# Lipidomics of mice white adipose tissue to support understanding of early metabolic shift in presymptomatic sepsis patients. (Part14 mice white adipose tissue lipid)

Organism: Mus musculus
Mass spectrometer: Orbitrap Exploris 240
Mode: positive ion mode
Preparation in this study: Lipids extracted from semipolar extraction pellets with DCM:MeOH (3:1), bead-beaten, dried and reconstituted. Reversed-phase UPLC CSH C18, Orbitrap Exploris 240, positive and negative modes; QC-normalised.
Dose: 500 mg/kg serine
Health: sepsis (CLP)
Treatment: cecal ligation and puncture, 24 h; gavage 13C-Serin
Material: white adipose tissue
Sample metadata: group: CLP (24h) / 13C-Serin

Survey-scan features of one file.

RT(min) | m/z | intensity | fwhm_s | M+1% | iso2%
13.12 | 731.533 | 3.0e5 | 5 | - | -
13.12 | 781.578 | 2.8e5 | 7 | - | -
13.12 | 596.223 | 2.8e5 | 25 | - | -
13.13 | 686.572 | 3.5e6 | 5 | 42 | -
13.13 | 909.240 | 2.6e6 | 5 | 90 | 50
13.13 | 908.238 | 2.5e6 | 5 | - | -
13.13 | 1191.317 | 1.8e6 | 8 | 103 | 65
13.13 | 811.668 | 1.7e6 | 10 | - | -
13.13 | 678.470 | 1.0e6 | 5 | - | -
13.13 | 1050.200 | 4.9e5 | 4 | - | -
13.13 | 1148.308 | 4.4e5 | 4 | 105 | 84
13.13 | 526.431 | 4.4e5 | 11 | - | -
13.13 | 1104.173 | 4.4e5 | 4 | - | -
13.13 | 1106.170 | 4.3e5 | 3 | 68 | -
13.14 | 611.569 | 2.2e6 | 5 | - | -
13.14 | 654.547 | 1.3e6 | 5 | - | -
13.14 | 1120.223 | 6.8e5 | 3 | - | -
13.14 | 730.575 | 6.6e5 | 3 | - | -
13.14 | 550.556 | 5.1e5 | 4 | - | -
13.14 | 438.378 | 4.8e5 | 6 | - | -
13.14 | 424.363 | 3.2e5 | 10 | - | -
13.14 | 228.105 | 2.8e5 | 15 | - | -
13.15 | 666.603 | 2.6e6 | 6 | 61 | -
13.15 | 785.653 | 2.2e6 | 6 | 61 | -
13.15 | 1254.189 | 1.2e6 | 6 | - | -
13.15 | 1139.250 | 9.1e5 | 5 | - | -
13.15 | 1310.252 | 7.2e5 | 3 | 109 | -
13.15 | 1118.223 | 7.1e5 | 3 | - | -
13.15 | 661.491 | 4.7e5 | 4 | - | -
13.15 | 1314.251 | 4.5e5 | 3 | - | -
13.15 | 371.240 | 4.5e5 | 5 | - | -
13.16 | 677.466 | 2.8e6 | 6 | - | -
13.16 | 263.237 | 2.4e6 | 4 | - | -
13.16 | 999.291 | 2.1e6 | 12 | 81 | 44
13.16 | 998.288 | 2.0e6 | 10 | - | -
13.16 | 834.257 | 1.7e6 | 4 | 79 | 65
13.16 | 651.145 | 1.5e6 | 3 | - | -
13.16 | 1061.256 | 1.3e6 | 4 | - | -
13.16 | 1203.047 | 1.3e6 | 3 | 76 | -
13.16 | 1257.188 | 1.1e6 | 5 | 77 | -
